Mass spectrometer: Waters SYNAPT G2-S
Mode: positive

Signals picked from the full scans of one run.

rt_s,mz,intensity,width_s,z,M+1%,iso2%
406,710.194,5.9e2,22,-,-,-
406,338.142,5.2e2,5,-,-,-
406,378.158,5.1e2,6,-,-,-
406,1132.302,4.4e2,8,-,-,-
407,836.229,6.7e2,7,-,-,-
409,140.000,7.0e2,38,-,-,-
409,150.101,6.7e2,6,-,-,-
409,129.100,5.1e2,5,-,-,-
409,139.121,5.0e2,5,-,-,-
409,124.085,4.8e2,16,-,-,-
409,123.090,7.9e2,6,-,-,-
409,138.101,6.6e2,5,-,-,-
409,836.218,6.5e2,7,-,-,-
409,136.085,6.0e2,3,-,-,-
409,125.106,5.5e2,8,-,-,-
409,137.106,5.4e2,6,-,-,-
409,197.126,5.3e2,20,-,-,-
409,166.084,5.0e2,7,-,-,-
409,151.095,4.9e2,9,-,-,-
409,152.116,4.4e2,7,-,-,-
410,184.141,4.3e2,8,-,-,-
410,112.085,4.8e2,6,-,-,-
411,169.095,4.4e2,20,-,-,-
411,550.622,6.9e2,20,-,-,-
411,211.141,6.2e2,27,-,-,-
411,312.224,6.2e2,10,-,-,-
411,109.075,5.4e2,9,-,-,-
411,181.084,4.6e2,5,-,-,-
411,768.245,4.6e2,2,-,-,-
412,329.100,6.6e2,5,-,-,-
412,320.109,5.8e2,4,-,-,-
412,430.150,5.6e2,7,-,-,-
412,183.081,5.3e2,4,-,-,-
412,276.085,4.7e2,5,-,-,-
412,439.210,4.6e2,11,-,-,-
413,984.262,7.3e2,9,-,-,-
413,378.157,5.2e2,4,-,-,-
413,280.092,7.9e2,3,-,-,-
413,127.074,4.7e2,15,-,-,-
414,122.080,6.4e2,25,-,-,-
415,910.248,6.1e2,8,-,-,-
415,124.074,4.7e2,11,-,-,-
415,163.040,4.2e2,6,-,-,-
415,1058.271,4.2e2,8,-,-,-
416,417.161,7.5e2,7,-,-,-
416,768.238,5.1e2,4,-,-,-
416,516.533,4.3e2,13,-,-,-
417,347.129,5.0e2,18,-,-,-
417,1130.307,7.0e2,3,1,105,-
418,338.161,5.4e2,7,-,-,-
418,762.203,4.8e2,9,-,-,-
418,422.187,4.6e2,5,-,-,-
418,121.038,7.1e2,11,-,-,-
418,270.141,6.4e2,15,-,-,-
418,252.119,4.9e2,19,-,-,-
418,570.586,4.4e2,5,-,-,-
418,429.080,4.3e2,1,-,-,-
418,488.197,7.2e2,12,-,-,-
418,315.150,7.1e2,2,-,-,-
418,304.080,6.7e2,11,-,-,-
418,297.140,6.5e2,15,-,-,-
418,409.192,5.5e2,17,-,-,-
418,409.175,4.6e2,8,-,-,-
418,327.193,4.2e2,2,-,-,-
418,303.103,4.2e2,7,-,-,-
419,375.092,7.0e2,14,-,-,-
419,836.220,6.9e2,9,1,54,-
419,338.140,6.0e2,18,-,-,-
419,1132.297,5.0e2,17,-,-,-
419,110.070,4.5e2,1,-,-,-
419,186.157,6.1e2,6,-,-,-
419,432.173,6.1e2,14,-,-,-
419,166.084,5.1e2,12,-,-,-
419,152.105,4.2e2,16,-,-,-
419,360.143,4.4e2,9,-,-,-
419,243.131,4.3e2,13,-,-,-
419,516.234,4.2e2,15,-,-,-
420,1058.280,7.1e2,8,1,63,-
420,279.130,5.4e2,18,-,-,-
420,611.172,4.7e2,17,-,-,-
421,128.069,5.5e2,18,-,-,-
421,194.099,5.3e2,9,-,-,-
421,290.100,4.9e2,18,-,-,-
421,766.257,6.2e2,21,1,44,-
421,70.064,4.3e2,12,-,-,-
423,195.119,5.7e2,10,-,-,-
423,461.197,6.0e2,13,-,-,-
423,422.183,5.0e2,7,-,-,-
423,242.283,4.7e2,8,-,-,-
423,473.127,4.5e2,17,-,-,-
423,148.095,4.2e2,7,-,-,-
424,581.285,4.6e2,8,-,-,-
424,224.127,4.3e2,6,-,-,-
425,415.146,7.7e2,13,-,-,-
425,402.091,4.7e2,16,-,-,-
425,456.237,4.6e2,13,-,-,-
425,292.120,4.4e2,9,-,-,-
426,450.168,7.1e2,14,-,-,-
426,335.336,6.4e2,8,-,-,-
426,356.110,4.3e2,16,-,-,-
